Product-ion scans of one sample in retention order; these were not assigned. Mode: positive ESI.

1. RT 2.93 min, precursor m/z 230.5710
strong (>30%): 105.0286 149.0568 178.9991 197.0092 215.0204
medium (5-30%): 106.0340 145.0155 150.0605 151.0662 160.9880 163.0268 181.0360 207.0505 225.0627
weak (<5%): 77.0302 81.0271 92.9945 97.0632 125.0908 147.9801 149.0305 150.0260 152.0370 161.9912 164.0264 177.0623 180.0050 180.9983 199.0175 208.0643 212.1249 216.0256 227.0678

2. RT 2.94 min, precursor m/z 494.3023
strong (>30%): 89.0547 124.0771 133.0830 177.1098 221.1365 301.0944
medium (5-30%): 87.0400 102.0620 113.0556 117.0878 153.0547 155.0961 164.1010 166.0876 194.0857 199.1232 219.1194 230.0645 233.0743 249.0453 265.1396 265.1637 268.0728 283.0267 283.0814 283.1449 284.1279 302.0956 303.0310 303.0424 304.0537 309.1866 319.1056 349.8485 459.1320 491.2645

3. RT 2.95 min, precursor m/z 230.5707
strong (>30%): 105.0285 197.0117
medium (5-30%): 145.0132 149.0568 150.0589 160.9884 163.0259 178.9989 207.0527 215.0223 225.0607
weak (<5%): 89.0598 104.9982 106.0318 137.0076 151.0602 152.0414 165.9945 171.1025 171.1303 178.0535 180.0021 181.0342 195.1002 197.9819 198.9347 199.0145 208.0643 211.1443 212.0981 216.0277 217.0368 223.0222

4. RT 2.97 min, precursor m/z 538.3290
strong (>30%): 89.0541 133.0826 155.0970 177.1099 199.1217 221.1365
medium (5-30%): 80.0486 87.0386 102.0632 117.0853 124.0773 131.0681 134.0839 146.0923 149.0596 166.0889 175.0927 230.0699 233.0791 239.1486 243.1511 265.1649 283.1664 309.1941 325.1685 333.1307 527.3046 535.3007 536.2837
weak (<5%): 151.0356 316.1261 326.1556 329.0496 528.8143 536.1970 536.7904

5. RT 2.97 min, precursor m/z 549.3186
strong (>30%): 337.1053
medium (5-30%): 89.0547 133.0829 144.0733 177.1084 188.1004 233.0773 338.1073
weak (<5%): 80.0459 90.0587 134.0867 155.0993 166.0879 175.0925 178.1125 210.1157 221.1419 227.1251 232.1312 234.0820 243.1542 254.1417 276.1562 298.1672 320.1792 336.1829 337.0449 337.1656 337.2053 339.1136 425.1818 471.1881 533.1611 546.2885 546.7872 549.3110

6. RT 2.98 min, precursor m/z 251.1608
strong (>30%): 251.1612
medium (5-30%): 158.0815 163.0982 191.1034 197.0385 216.0242 218.0517 223.0865 232.0758 233.1518 235.1088
weak (<5%): 109.0881 125.0949 133.1030 137.0943 165.1091 175.1507 192.1030 193.1209 195.1220 198.0156 202.0820 203.1009 207.0840 209.1084 210.0694 220.0735 235.1656 247.0795

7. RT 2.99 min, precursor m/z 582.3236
strong (>30%): 582.3216
medium (5-30%): 89.0544 133.0826 177.1101 221.1376
weak (<5%): 87.0371 102.0667 113.0566 124.0764 131.0672 134.0834 144.0754 155.1007 166.0874 168.1068 175.0961 188.1023 199.1237 210.1103 222.1360 243.1516 254.1423 265.1704 267.1560 276.1566 311.1271 319.1516 337.1037 571.3320 571.8340 579.2496 579.3108 579.3593 579.8143 579.8468 580.3381

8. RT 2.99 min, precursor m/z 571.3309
strong (>30%): 89.0535 133.0820 144.0726 166.0878 177.1105 184.0695 188.1038 210.1142 232.1284 254.1429 365.1341 568.2914
medium (5-30%): 80.0484 117.0895 122.1045 123.0758 146.0914 155.0972 175.0942 199.1230 221.1358 223.1305 239.1511 265.1327 265.1718 276.1533 285.0739 327.1974 351.2208 361.1631 381.1809 409.1547 411.1464 568.8029 569.3380 571.3227

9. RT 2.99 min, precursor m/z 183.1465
strong (>30%): 156.1357 183.1490
medium (5-30%): 85.0585 90.9410 156.1080 161.0982 165.0843
weak (<5%): 76.9998 99.9281 109.0257 109.0907 115.9599 120.0869 130.9957 140.9370 153.0561 155.9281 157.1181 159.9612 161.0096

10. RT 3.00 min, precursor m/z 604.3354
strong (>30%): 604.3353
medium (5-30%): 593.8477 601.3279 601.8585 602.3589
weak (<5%): 81.0270 89.0547 133.0836 144.0736 157.0892 166.0867 177.1104 188.1019 210.1143 221.1370 232.1275 254.0723 254.1447 265.1640 276.1552 287.0935 289.1541 298.1683 309.1981 337.1081 365.1401 365.1935 375.1037 391.1734 463.2675 516.8881 571.3283 593.3428 594.3529 601.6833

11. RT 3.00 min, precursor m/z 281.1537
strong (>30%): 107.0441 133.0614 147.0776 161.0925 187.1103 281.1569
medium (5-30%): 83.0798 97.0210 108.0461 109.0548 121.0601 134.0626 135.0763 139.0242 156.0774 156.1026 161.0559 161.1197 173.0994 179.1041 181.0471 183.0833 185.0902 188.1104 194.0961 205.1234 224.1103 227.1317 247.1306 252.0854 252.9813 262.1411 263.1384
weak (<5%): 123.0752 165.0895 217.0364

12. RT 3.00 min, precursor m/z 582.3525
strong (>30%): 89.0544 133.0826 155.0951 177.1106 199.1229 221.1362
medium (5-30%): 80.0492 87.0378 102.0648 107.0664 124.0382 124.0789 134.0843 144.0762 146.0912 164.1036 166.0910 175.0883 178.1160 187.0765 188.1025 243.1574 265.1604 267.1541 268.0827 268.1561 309.1840 325.1315 325.1743 337.1031 571.3297 571.8699 579.3149 579.8160 580.3408
weak (<5%): 147.0793

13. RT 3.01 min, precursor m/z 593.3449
strong (>30%): 89.0538 133.0816 166.0884 177.1084 188.1013 210.1151 254.1424 337.1061
medium (5-30%): 87.0377 131.0635 144.0759 155.0965 179.1180 219.1211 221.1369 232.1279 247.0767 255.1485 277.1096 281.1732 283.1714 307.1691 335.1885 338.1097 349.1765 351.1848 365.1961 397.2352 571.8236 580.8265 589.7950 590.3216 590.8596 591.3193 591.3681 593.3369

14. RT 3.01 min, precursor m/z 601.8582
strong (>30%): 89.0546 133.0821 177.1123 199.1248 221.1381 601.8516
medium (5-30%): 80.0483 87.0406 102.0618 134.0860 144.0647 155.0974 166.0857 181.0579 188.1012 210.1179 219.1098 232.1240 254.1465 265.1645 276.1582 298.1676 309.1893 323.1435 361.1550 365.1361 365.2160 377.1932 393.1914 481.2647 593.3422 593.8467 594.3473 599.3670 600.2350 600.2930

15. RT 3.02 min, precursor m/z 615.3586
strong (>30%): 89.0545 133.0824 144.0742 166.0876 177.1096 188.0997 221.1399 254.1414 612.3314
medium (5-30%): 87.0400 107.0657 117.0898 124.0757 133.0488 134.0835 146.0914 155.0962 210.1133 232.1281 265.1661 267.1599 276.1594 277.1042 283.1659 289.1427 298.1690 305.1377 307.1659 335.1812 337.1070 349.2000 387.1448 611.8257 612.8864 613.3582 615.3620

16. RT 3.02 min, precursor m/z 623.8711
strong (>30%): 622.0294
weak (<5%): 89.0547 133.0816 177.1114 477.9921 540.0068 558.0179

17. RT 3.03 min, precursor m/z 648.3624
strong (>30%): 648.3622
medium (5-30%): 337.1026 637.3700 645.8823 646.3862
weak (<5%): 89.0551 133.0829 144.0740 166.0875 166.1117 177.1098 188.1029 210.1142 232.1248 259.0927 276.1525 277.0973 298.1708 305.1266 323.1658 335.1793 338.1136 349.1454 350.1818 351.2230 353.1996 365.1255 365.1880 465.2650 551.8387 637.8789 638.3755 645.3545 646.4398

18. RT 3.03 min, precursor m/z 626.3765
strong (>30%): 133.0822 623.0328
medium (5-30%): 87.0383 89.0531 155.0948 166.0885 177.1111 199.1242 221.1392 243.1482 283.1760 622.0267 623.8715 624.0304 624.3356
weak (<5%): 80.0462 81.0307 117.0873 134.0849 144.0744 168.1065 189.1207 222.1382 233.0756 245.9359 265.1575 277.1020 309.6920 337.1066 351.2172 367.2145 385.2178 539.9960 615.3612 623.3450 624.3699

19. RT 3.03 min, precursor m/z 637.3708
strong (>30%): 89.0548 133.0827 144.0733 177.1119 188.1018 221.1384 232.1276 633.8382 634.3424
medium (5-30%): 87.0405 123.0731 155.0973 166.0869 168.1058 178.1176 184.0721 195.0975 199.1254 210.1147 221.1116 243.1500 254.1435 265.1685 283.1747 309.1932 323.1365 323.1815 325.1148 325.1912 381.2104 430.4696 634.8572 635.1549 635.3361 637.3676

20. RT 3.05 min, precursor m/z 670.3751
strong (>30%): 670.3760
medium (5-30%): 89.0537 144.0732 667.3632 667.8934 668.4003
weak (<5%): 81.0289 97.0598 133.0843 166.0909 176.1084 177.1093 181.0437 188.0998 197.1132 233.1489 235.1662 276.1557 300.1674 325.2129 365.2014 367.1729 367.2133 413.1469 428.1768 433.2189 485.7883 517.3224 543.0479 549.3055 619.2666 637.3719 637.8692 659.3820 659.8781

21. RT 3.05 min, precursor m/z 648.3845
strong (>30%): 133.0825 337.1038
medium (5-30%): 87.0387 89.0538 117.0880 123.0394 131.0651 134.0865 144.0764 146.0880 155.0959 166.0862 177.1100 188.0991 199.1240 219.1134 219.1355 221.1371 222.1427 223.1488 241.0721 243.1523 265.1703 298.1718 335.1831 338.1076 637.3728 645.3505 645.8776 646.3856
weak (<5%): 97.0600 169.0987 175.0926 309.1927 339.1139 443.1951

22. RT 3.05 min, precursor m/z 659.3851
strong (>30%): 89.0544 133.0815 144.0744 177.1106 181.0476 210.1166 232.1303 656.3539
medium (5-30%): 87.0392 157.0966 166.0863 178.1131 182.0461 188.1000 199.0627 199.1042 221.1355 265.1659 276.1541 277.0958 281.1557 298.1711 299.1666 343.0986 344.1061 349.1990 351.2052 405.1910 461.2518 655.3447 655.8503 656.2916 656.8485 656.9051 657.3498 659.3821

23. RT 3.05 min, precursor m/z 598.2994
strong (>30%): 184.0720 598.2986
medium (5-30%): 133.0491 133.0833 185.0763 187.1111 283.1650 295.1075 307.1705 308.1712 331.1681 337.1067 349.1857 361.1813 379.1902 415.2328 595.3085 595.3448 596.3400
weak (<5%): 115.0376 147.0794 168.0989 185.0537 240.1454 277.0944 281.1525 284.1704 317.1300 343.1903 350.1783 352.1733 362.1859 394.1919 414.1898 472.7311 595.1832

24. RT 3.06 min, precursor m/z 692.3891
strong (>30%): 692.3890
medium (5-30%): 177.1097 689.9058 690.4037
weak (<5%): 79.0490 89.0531 133.0809 144.0738 166.0884 187.1061 188.1017 210.1150 228.1266 232.1308 268.1657 285.1114 286.1684 307.1665 351.1797 351.2092 352.2082 365.1893 367.2086 377.1848 395.2209 396.1133 401.2619 412.2260 487.1432 594.9859 627.6958 675.3489 681.3955 681.9002 682.4011 689.3795

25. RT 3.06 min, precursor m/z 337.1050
strong (>30%): 337.1037
medium (5-30%): 335.1813
weak (<5%): 125.0559 127.0719 151.0231 167.0661 170.0770 183.0927 189.0828 190.0295 192.1516 201.1202 216.1496 223.1222 226.1296 234.0920 237.1270 239.0350 245.0485 251.1309 256.0587 257.1220 258.1021 263.1247 276.0855 280.1714 283.0278 284.1516 285.0768 286.1862 288.0742 303.1150 317.1145 320.1904 324.1668 335.1451

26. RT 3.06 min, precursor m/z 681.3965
strong (>30%): 133.0822 177.1096 221.1356 337.1069 365.1352
medium (5-30%): 89.0551 90.0594 123.0747 153.0897 166.0865 178.1114 188.0997 193.1253 203.1053 210.1158 232.1268 253.1358 254.1385 265.1762 276.1536 309.1890 336.1491 338.1014 353.1984 365.2014 365.2255 366.1360 371.1079 384.2518 415.7266 501.2886 581.8373 633.7169 648.3428 678.3684 679.3755

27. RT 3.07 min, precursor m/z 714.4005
strong (>30%): 714.3991
medium (5-30%): 711.9227 712.4241
weak (<5%): 79.0480 89.0564 133.0809 144.0731 201.1122 217.1184 232.1302 235.1285 239.1315 254.1388 301.1164 308.6840 331.2292 347.1679 349.2124 365.1906 367.2057 369.2218 371.2087 383.2064 385.2157 407.2137 409.2472 561.3389 577.3633 610.0601 623.2097 626.3537 637.8759 703.4063 704.4185 711.3964 712.3560

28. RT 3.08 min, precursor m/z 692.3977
strong (>30%): 133.0831 692.3907
medium (5-30%): 89.0538 177.1093 199.1212 221.1374 243.1502 265.1637 351.1789 351.2158 365.1931 367.2100 434.2598 681.3884 689.8934 690.4116
weak (<5%): 90.0572 102.0624 131.0652 149.0963 155.0824 166.0902 287.1788 299.1811 309.1834 335.1795 337.1039 349.1619 353.7230 355.1667 379.2016 382.2065 383.1688 393.2219 433.2282 681.8987

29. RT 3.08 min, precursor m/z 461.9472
strong (>30%): 89.0539 133.0823 177.1079
medium (5-30%): 80.0524 102.0621 124.0772 131.0667 134.0925 146.0916 153.0537 155.0961 166.0868 178.1147 188.1089 221.1386 233.0774 251.1254 254.1330 291.1234 409.1683 459.2441
weak (<5%): 90.0528 111.0376 111.0712 135.0704 135.0960 142.0912 161.0049 175.0984 190.1041 245.1210 309.1557 311.1417 406.2310 459.2135 460.2553

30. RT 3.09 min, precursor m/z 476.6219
strong (>30%): 89.0542 102.0629 124.0775 133.0825 155.0950 177.1089
medium (5-30%): 80.0497 87.0386 90.0560 111.0692 144.0764 146.0927 164.1022 166.0860 168.1061 175.0912 199.1225 210.1185 221.1350 233.0807 243.1501 267.1590
weak (<5%): 91.0690 134.0879 142.0891 149.0596 186.1201 188.0973 190.1243 209.1140 219.1201 233.7800 249.1413 254.1391 441.2646 459.2838

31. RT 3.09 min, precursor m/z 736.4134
strong (>30%): 736.4175
medium (5-30%): 733.4050 733.9315 734.4346
weak (<5%): 133.0603 133.0840 144.0733 157.0989 177.1110 191.1041 219.1382 247.1306 254.1386 271.1599 293.1389 321.1334 325.1984 325.8703 343.2006 353.1553 353.1965 365.2016 367.2313 379.2059 391.2137 421.1829 421.2553 445.1906 451.2678 536.3310 542.1357 583.2253 696.4152 721.1399 725.4125 725.9237

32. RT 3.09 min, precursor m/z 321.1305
strong (>30%): 321.1314
medium (5-30%): 319.1139
weak (<5%): 83.0440 110.0997 119.0780 121.0605 121.1000 141.1026 142.0531 179.1119 191.9738 193.1176 197.1230 203.0731 207.0930 209.0896 223.1266 229.0767 234.0799 242.1496 243.1326 244.1034 261.1019 278.7042 281.0822 285.2072 287.1703 294.3376 301.2036 312.1383 312.1587 318.8227 319.1550 319.1943 319.2260 319.3587

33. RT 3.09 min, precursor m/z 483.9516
strong (>30%): 89.0546 102.0615 124.0773 133.0827 144.0733 146.0899 166.0862 177.1091 188.1010 481.2418 481.2775 481.9284 482.2660
medium (5-30%): 80.0492 87.0369 97.0504 134.0874 155.0992 161.1170 168.1066 178.1120 187.0666 190.1162 199.1243 199.1516 211.1260 221.1398 233.0726 254.1425 257.1055 270.1669 393.2034 453.2448

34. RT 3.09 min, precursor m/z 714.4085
strong (>30%): 714.4008
medium (5-30%): 117.0891 133.0820 134.0845 177.1062 188.1020 221.1365 397.2424 711.3961 711.9087 712.4153
weak (<5%): 83.0466 166.0885 171.1017 187.1137 199.1211 203.1412 237.1580 245.1478 263.1549 265.1693 323.2042 351.2121 359.1068 365.1951 369.2124 377.2371 383.1791 391.1609 395.2489 403.1352 455.2150 587.6764 598.9498 698.3442 712.2203

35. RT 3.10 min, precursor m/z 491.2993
strong (>30%): 89.0540 133.0815 177.1095
medium (5-30%): 80.0492 87.0378 102.0631 111.0685 124.0771 137.0564 144.0741 146.0908 155.0965 164.0983 166.0900 188.1055 199.1235 209.1217 221.1374 232.1275 249.1421 265.1632 279.1578 313.2178 375.1842 489.2323
weak (<5%): 90.0579 115.0723 153.0811 156.1015 173.1057 210.1208 301.1471 307.1531 323.1369 473.2499 489.3070

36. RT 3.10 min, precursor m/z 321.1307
strong (>30%): 321.1301
medium (5-30%): 319.1147 319.1406 319.1940
weak (<5%): 107.0843 121.0984 128.0740 129.0549 130.0840 137.0353 152.0412 169.1209 172.0358 175.1436 231.0319 231.0800 234.1203 235.1210 239.1315 241.0752 247.1689 251.1819 255.1576 260.0626 263.0778 265.0979 267.1613 269.0535 282.0811 282.1719 282.9844 283.1204 285.1759 287.1931 303.1656 304.1525

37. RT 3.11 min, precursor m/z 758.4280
strong (>30%): 758.4257
medium (5-30%): 133.0836 166.0905 337.1008 755.9488 756.4561
weak (<5%): 89.0555 105.0659 111.0726 117.0628 123.0762 131.0827 177.1127 203.1072 205.0508 210.1185 221.1285 243.1513 265.1476 279.1997 317.1862 338.1044 359.2230 395.2008 399.1867 400.2335 407.2365 409.2531 413.1861 436.2466 445.2651 493.6792 568.2925 695.0691 739.4368 755.4147

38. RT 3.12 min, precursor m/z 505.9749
strong (>30%): 89.0551 102.0629 124.0763 133.0825 177.1102 221.1368
medium (5-30%): 80.0480 87.0399 144.0746 146.0914 155.0953 164.1016 166.0874 168.1051 178.1100 199.1251 212.1329 265.1651 283.1654 309.1913
weak (<5%): 117.0867 142.0917 175.0921 188.1033 190.1190 210.1217 232.1306 233.0823 239.1444 254.1386 263.1402 337.1029 349.0976 371.2249 503.2156 503.2622

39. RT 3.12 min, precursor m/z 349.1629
strong (>30%): 349.1634
medium (5-30%): 99.0392 167.1052 211.1349 347.1830
weak (<5%): 111.0400 121.0980 125.0932 144.1320 166.0959 181.0756 185.0708 193.1207 203.0993 221.0578 221.0997 233.1495 233.1734 241.0620 244.0965 254.1618 263.0957 272.1177 276.1721 287.1960 290.1796 303.1612 307.1685 313.1999 324.0227 329.1410 330.2414 331.1434 331.1891 333.3076 347.1543

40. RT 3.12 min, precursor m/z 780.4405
strong (>30%): 780.4437
medium (5-30%): 133.0828 177.1100 337.2155 427.1679 777.9548 778.4493
weak (<5%): 83.0442 89.0534 162.0970 177.0916 189.0948 216.1531 243.1533 280.1740 321.1685 349.1635 367.2149 385.2302 409.2507 411.1485 435.2761 451.2189 451.2673 453.2788 467.2321 534.5847 558.2953 560.6568 631.1240 703.2554 713.3890 729.5768 737.3897 746.3112 777.4284

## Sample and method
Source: Homo sapiens
Instrument: maXis
Study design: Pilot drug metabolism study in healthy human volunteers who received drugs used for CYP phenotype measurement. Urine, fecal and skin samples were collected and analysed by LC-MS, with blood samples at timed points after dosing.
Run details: material: skin; clinical group: healthy
Study: DrugMetabolism
